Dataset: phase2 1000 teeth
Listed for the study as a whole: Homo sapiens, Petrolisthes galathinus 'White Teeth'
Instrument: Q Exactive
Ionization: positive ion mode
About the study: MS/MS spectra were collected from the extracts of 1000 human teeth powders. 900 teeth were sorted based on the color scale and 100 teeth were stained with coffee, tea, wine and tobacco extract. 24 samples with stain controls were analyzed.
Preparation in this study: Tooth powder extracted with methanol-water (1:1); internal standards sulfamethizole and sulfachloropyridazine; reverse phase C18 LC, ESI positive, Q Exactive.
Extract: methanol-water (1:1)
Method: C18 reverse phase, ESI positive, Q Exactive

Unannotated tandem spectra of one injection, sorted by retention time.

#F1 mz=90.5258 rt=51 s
79.0180;100
88.0232;47

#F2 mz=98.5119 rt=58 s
87.0041;100
90.9476;15
77.9989;10
96.0093;10
81.0337;4
82.0652;2
80.0497;2

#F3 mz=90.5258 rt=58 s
79.0180;100
88.0231;39
88.0043;9

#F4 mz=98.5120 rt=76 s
87.0041;100
90.9477;15
77.9990;10
96.0094;8
81.0337;2
81.0699;1

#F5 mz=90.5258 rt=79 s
79.0181;100
88.0232;46
88.0043;10

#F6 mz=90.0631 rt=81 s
79.0181;100
88.0233;39
87.0041;14
90.0631;7

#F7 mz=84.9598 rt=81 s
84.9598;100
85.0761;17
85.0397;12
85.0286;9
85.0474;8
85.0650;4
85.0843;3

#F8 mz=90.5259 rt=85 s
79.0181;100
88.0232;40
87.0039;1

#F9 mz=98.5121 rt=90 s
87.0041;100
90.9478;14
96.0093;9
77.9990;9
81.0701;1

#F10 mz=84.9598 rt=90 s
84.9598;100
85.0761;21
85.0397;15
85.0286;11
85.0474;8
85.0843;6
85.0649;6

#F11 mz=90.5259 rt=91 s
79.0181;100
88.0232;37
81.0423;2

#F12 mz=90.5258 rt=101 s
79.0180;100
88.0231;37

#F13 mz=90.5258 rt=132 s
79.0180;100
88.0231;59

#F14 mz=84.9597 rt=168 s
84.9598;100
85.0760;23
85.0398;23
85.0650;8
85.0475;7
85.0285;4
85.0843;4

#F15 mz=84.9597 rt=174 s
84.9597;100
85.0761;27
85.0396;18
85.0285;10
85.0649;8
85.0843;4
85.0476;3

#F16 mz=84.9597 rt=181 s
84.9598;100
85.0760;19
85.0397;14
85.0650;11
85.0284;7
85.0476;5
85.0843;3

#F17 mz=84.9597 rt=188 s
84.9597;100
85.0761;18
85.0396;15
85.0284;7
85.0646;4
85.0841;3
85.0474;2

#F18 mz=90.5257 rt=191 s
79.0180;100
88.0233;14
85.0027;6

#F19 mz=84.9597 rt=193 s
84.9597;100
85.0760;20
85.0396;17
85.0649;7
85.0475;6
85.0286;3

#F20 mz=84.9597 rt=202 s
84.9597;100
85.0397;20
85.0761;16
85.0649;6
85.0286;3
85.0477;3
85.0842;2

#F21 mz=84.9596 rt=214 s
84.9597;100
85.0762;24
85.0396;20
85.0648;7
85.0287;4
85.0477;4

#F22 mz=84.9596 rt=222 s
84.9597;100
85.0396;21
85.0761;21
85.0284;7
85.0650;4
85.0841;3
84.9114;2

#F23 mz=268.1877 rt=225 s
268.1877;100
250.1775;78
222.0737;24
136.0756;3
111.0813;2
220.0784;2
194.0440;2
233.1541;2
187.0996;1
207.0511;1

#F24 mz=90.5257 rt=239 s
79.0182;100
88.0232;60
76.5154;53
78.5485;12
88.2446;12
80.3599;11

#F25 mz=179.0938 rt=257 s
151.0627;100
134.0599;80
179.0940;37
107.0729;8
150.0549;8
164.0705;7
134.0959;3
95.0853;3
109.1014;2
155.9747;2
81.0699;2
106.0651;1
79.0542;1
119.0855;1
105.0696;1

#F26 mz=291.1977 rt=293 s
249.1847;100
291.1964;47
273.1879;22
219.1777;14
105.0004;9
85.1002;7
201.1672;5
233.1540;4
83.0845;2
97.1001;2
111.1156;1

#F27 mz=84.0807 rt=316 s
84.0445;100
84.0808;54

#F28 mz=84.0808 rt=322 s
84.0808;100
75.9574;3

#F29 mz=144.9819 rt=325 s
121.9661;100
100.1120;20
103.9555;13
144.9821;7
81.0144;4
90.0196;2
122.0191;1
100.0756;1

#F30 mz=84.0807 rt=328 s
84.0445;100
84.0808;54
84.0556;13

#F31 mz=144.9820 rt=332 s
121.9661;100
100.1120;20
103.9555;13
144.9821;7
81.0145;2

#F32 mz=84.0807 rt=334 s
84.0445;100
84.0808;41

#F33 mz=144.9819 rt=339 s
121.9661;100
100.1120;16
103.9555;12
144.9820;7
81.0145;2
90.0196;1

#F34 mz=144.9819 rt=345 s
121.9661;100
100.1120;15
103.9555;13
144.9821;7
81.0144;1
80.9393;1

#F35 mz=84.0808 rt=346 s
84.0444;100
84.0809;47
84.0555;14

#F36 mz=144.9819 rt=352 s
121.9661;100
103.9555;14
100.1120;13
144.9820;7
89.0233;4
81.0144;1

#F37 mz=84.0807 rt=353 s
84.0808;100
77.9502;3

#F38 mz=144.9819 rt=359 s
121.9661;100
103.9555;14
100.1120;11
144.9821;7

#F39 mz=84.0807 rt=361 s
84.0444;100
84.0808;62
84.0554;18
84.0639;15

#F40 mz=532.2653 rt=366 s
375.1718;100
532.2638;70
431.2342;45
319.1089;44
487.2968;29
263.0463;21
89.0597;5
435.3670;4
239.1483;1

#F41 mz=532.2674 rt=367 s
375.1717;100
431.2341;44
319.1089;43
532.2639;36
487.2967;30
263.0463;20
435.3675;2
89.0597;2

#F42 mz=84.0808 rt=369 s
84.0445;100
84.0809;57
84.0557;20

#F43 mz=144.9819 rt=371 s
121.9660;100
103.9555;15
100.1120;11
144.9820;7

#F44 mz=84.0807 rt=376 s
84.0808;100
78.9210;4

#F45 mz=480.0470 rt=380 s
480.0475;100
426.0609;54
269.2474;54
424.0601;16
199.0074;13
208.0521;11
129.0696;5
243.0223;4
229.9946;3
201.0044;3
462.0361;3
245.0188;3
178.0407;3
227.9977;3
244.0084;3
93.0697;3
219.0159;3
206.0366;3

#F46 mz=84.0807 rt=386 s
84.0444;100
84.0808;87
84.0555;26

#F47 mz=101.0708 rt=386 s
101.0710;100
80.9297;3

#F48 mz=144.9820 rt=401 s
121.9660;100
103.9555;16
100.1120;11
144.9820;7

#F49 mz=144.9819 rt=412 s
121.9660;100
103.9555;14
100.1120;11
144.9820;8

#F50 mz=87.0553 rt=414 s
87.0553;100
79.9292;2

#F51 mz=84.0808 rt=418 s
84.0808;100
84.0444;53
84.0557;47
84.0634;21

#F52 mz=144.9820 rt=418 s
121.9661;100
103.9555;15
100.1120;12
144.9820;7

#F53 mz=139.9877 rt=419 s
116.9718;100
98.9614;10
123.0554;10
112.0871;5
114.0890;5
98.0601;5
112.0757;4
122.0712;3
113.0347;3
98.0712;3

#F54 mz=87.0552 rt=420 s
87.0553;100
85.4230;2

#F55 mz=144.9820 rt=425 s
121.9660;100
103.9554;15
100.1120;10
144.9820;8

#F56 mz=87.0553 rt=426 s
87.0553;100
87.0631;14
87.0918;12
87.0998;2

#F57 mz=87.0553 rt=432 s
87.0553;100
84.0019;2

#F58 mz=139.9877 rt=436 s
116.9718;100
98.9612;11
113.0346;4
98.0712;4
98.0599;3
112.0873;2
139.9880;2
76.0574;2
112.0755;2

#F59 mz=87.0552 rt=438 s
87.0553;100
87.0918;20
87.0635;15
87.0998;4

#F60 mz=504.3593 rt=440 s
361.1923;100
417.2549;55
473.3165;47
305.1292;33
375.1705;25
249.0670;13
431.2353;11
319.1089;10
487.2956;5
361.2370;3
263.0452;3
359.3016;3
144.0984;2
86.0410;2
200.1540;2

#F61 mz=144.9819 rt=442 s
121.9660;100
103.9555;15
100.1120;11
144.9820;7

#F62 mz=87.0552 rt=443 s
87.0554;100
87.0919;22
87.0634;16

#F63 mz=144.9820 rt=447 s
121.9660;100
103.9555;14
100.1120;12
144.9820;8

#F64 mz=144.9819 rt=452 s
121.9661;100
103.9555;14
100.1120;11
144.9821;7

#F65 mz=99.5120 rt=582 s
82.0653;100
83.0854;42
83.0242;26
83.0071;19

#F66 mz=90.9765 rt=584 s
88.0042;100
89.0019;21
84.9458;10
86.9413;1
78.9988;1
75.9454;1

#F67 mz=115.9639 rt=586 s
92.9990;100
83.9937;15
92.9480;11
88.0757;9
115.9640;6
91.9996;5
102.0043;5
98.0963;3
110.9585;2
104.0083;2
84.9271;1
82.9943;1

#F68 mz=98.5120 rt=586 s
87.0041;100
90.9477;18
77.9990;11
96.0093;8
81.0448;5

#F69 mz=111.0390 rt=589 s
88.0042;100
97.0095;45
87.0041;29
79.0180;8
99.0134;3
77.9989;3
90.9477;3
94.0286;3
78.9988;2
96.0092;2
83.0605;2
106.0147;1
94.0041;1

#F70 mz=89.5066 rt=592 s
87.0040;100
77.9989;8

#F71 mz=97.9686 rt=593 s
87.0040;100
90.9477;33
86.0063;11
77.9988;10
96.0093;8
88.9524;1

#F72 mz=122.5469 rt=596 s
79.0180;100
88.0231;37
95.0490;2
97.0286;1
